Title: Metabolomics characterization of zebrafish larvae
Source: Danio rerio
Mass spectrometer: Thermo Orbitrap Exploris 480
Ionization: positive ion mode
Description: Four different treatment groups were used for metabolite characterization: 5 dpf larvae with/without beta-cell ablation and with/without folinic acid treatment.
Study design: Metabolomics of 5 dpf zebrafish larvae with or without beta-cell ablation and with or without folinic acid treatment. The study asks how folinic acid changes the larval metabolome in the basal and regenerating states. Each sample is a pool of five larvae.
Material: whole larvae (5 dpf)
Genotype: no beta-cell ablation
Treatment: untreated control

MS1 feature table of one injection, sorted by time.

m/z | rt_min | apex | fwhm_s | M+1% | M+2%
303.289 | 2.72 | 2.0e5 | 8 | - | -
855.059 | 2.72 | 1.1e5 | 6 | 100 | -
898.585 | 2.73 | 1.3e5 | 6 | 91 | -
350.181 | 2.74 | 9.3e4 | 4 | - | -
144.982 | 2.75 | 7.3e5 | 18 | - | -
584.474 | 2.75 | 7.2e5 | 11 | 32 | -
329.189 | 2.75 | 6.8e5 | 8 | 36 | -
628.500 | 2.75 | 5.3e5 | 9 | 34 | -
634.418 | 2.75 | 4.8e5 | 5 | 96 | -
619.743 | 2.75 | 4.5e5 | 5 | 82 | -
272.132 | 2.75 | 4.2e5 | 14 | - | -
246.170 | 2.75 | 4.2e5 | 5 | - | -
766.562 | 2.75 | 4.2e5 | 16 | 42 | -
605.068 | 2.75 | 3.8e5 | 6 | 70 | -
478.310 | 2.75 | 3.7e5 | 5 | 32 | -
672.526 | 2.75 | 3.7e5 | 9 | 43 | -
453.398 | 2.75 | 3.0e5 | 11 | - | -
862.632 | 2.75 | 2.7e5 | 12 | - | -
301.212 | 2.75 | 2.7e5 | 5 | - | -
716.553 | 2.75 | 2.3e5 | 10 | 39 | -
210.170 | 2.75 | 2.0e5 | 5 | - | -
235.133 | 2.75 | 2.0e5 | 12 | - | -
416.251 | 2.75 | 1.9e5 | 7 | - | -
442.328 | 2.75 | 1.8e5 | 5 | - | -
888.647 | 2.75 | 1.8e5 | 13 | 60 | -
314.179 | 2.75 | 1.8e5 | 9 | - | -
186.112 | 2.75 | 1.7e5 | 5 | - | -
87.736 | 2.75 | 1.7e5 | 17 | - | -
460.275 | 2.75 | 1.4e5 | 4 | - | -
229.191 | 2.75 | 1.3e5 | 5 | - | -
877.073 | 2.75 | 1.3e5 | 6 | - | -
682.540 | 2.75 | 1.3e5 | 11 | - | -
808.546 | 2.75 | 1.2e5 | 3 | - | -
436.254 | 2.75 | 1.2e5 | 3 | - | -
285.199 | 2.75 | 1.1e5 | 7 | - | -
804.604 | 2.75 | 9.9e4 | 6 | - | -
890.573 | 2.75 | 9.3e4 | 16 | 57 | -
764.551 | 2.75 | 9.1e4 | 5 | - | -
805.549 | 2.75 | 8.9e4 | 9 | - | -
320.207 | 2.75 | 8.8e4 | 4 | - | -
191.143 | 2.75 | 8.0e4 | 12 | - | -
651.535 | 2.76 | 7.5e5 | 12 | 46 | -
193.143 | 2.76 | 6.4e5 | 5 | - | -
663.769 | 2.76 | 5.6e5 | 5 | 77 | -
259.154 | 2.76 | 4.8e5 | 3 | - | -
649.094 | 2.76 | 4.7e5 | 5 | 108 | -
188.082 | 2.76 | 4.5e5 | 5 | - | -
218.139 | 2.76 | 4.0e5 | 4 | - | -
87.625 | 2.76 | 4.0e5 | 9 | - | -
92.950 | 2.76 | 4.0e5 | 12 | - | -
577.519 | 2.76 | 3.8e5 | 17 | - | -
201.112 | 2.76 | 3.4e5 | 3 | - | -
806.694 | 2.76 | 2.9e5 | 20 | - | -
388.227 | 2.76 | 2.9e5 | 7 | - | -
277.165 | 2.76 | 2.2e5 | 3 | - | -
294.191 | 2.76 | 2.1e5 | 3 | - | -
850.518 | 2.76 | 2.0e5 | 5 | 51 | -
274.165 | 2.76 | 1.8e5 | 11 | - | -
93.062 | 2.76 | 1.8e5 | 13 | - | -
503.207 | 2.76 | 1.6e5 | 3 | - | -
300.290 | 2.76 | 1.6e5 | 3 | - | -
796.513 | 2.76 | 1.6e5 | 4 | - | -
416.155 | 2.76 | 1.5e5 | 4 | - | -
768.481 | 2.76 | 1.4e5 | 5 | - | -
296.295 | 2.76 | 1.3e5 | 5 | - | -
237.170 | 2.76 | 1.3e5 | 4 | - | -
613.640 | 2.76 | 1.3e5 | 11 | - | -
303.180 | 2.76 | 1.3e5 | 3 | - | -
653.427 | 2.76 | 1.2e5 | 5 | - | -
804.687 | 2.76 | 1.2e5 | 20 | - | -
156.138 | 2.76 | 1.1e5 | 4 | - | -
221.117 | 2.76 | 1.1e5 | 5 | - | -
256.191 | 2.76 | 1.1e5 | 3 | - | -
97.040 | 2.76 | 1.0e5 | 18 | - | -
492.326 | 2.76 | 9.8e4 | 4 | - | -
800.617 | 2.76 | 9.4e4 | 21 | 56 | -
328.233 | 2.76 | 8.3e4 | 3 | - | -
802.630 | 2.76 | 8.2e4 | 7 | - | -
230.175 | 2.77 | 7.3e5 | 4 | - | -
174.149 | 2.77 | 3.0e5 | 5 | - | -
215.128 | 2.77 | 2.6e5 | 5 | - | -
294.155 | 2.77 | 1.9e5 | 4 | - | -
307.071 | 2.77 | 1.7e5 | 3 | - | -
179.107 | 2.77 | 1.7e5 | 6 | - | -
338.217 | 2.77 | 1.2e5 | 3 | - | -
280.049 | 2.77 | 1.0e5 | 3 | - | -
232.154 | 2.77 | 9.8e4 | 11 | - | -
724.455 | 2.78 | 4.3e5 | 5 | 41 | -
678.443 | 2.78 | 3.7e5 | 5 | 114 | -
472.281 | 2.78 | 3.2e5 | 5 | 33 | -
722.438 | 2.78 | 2.7e5 | 4 | 38 | -
546.362 | 2.78 | 2.2e5 | 6 | 66 | -
342.249 | 2.78 | 2.0e5 | 5 | - | -
556.254 | 2.78 | 1.7e5 | 5 | 38 | -
219.113 | 2.78 | 1.6e5 | 5 | - | -
863.636 | 2.78 | 1.4e5 | 65 | - | -
348.127 | 2.78 | 1.3e5 | 3 | - | -
281.196 | 2.78 | 1.3e5 | 4 | - | -
596.127 | 2.78 | 1.2e5 | 3 | - | -
514.323 | 2.78 | 1.1e5 | 3 | - | -
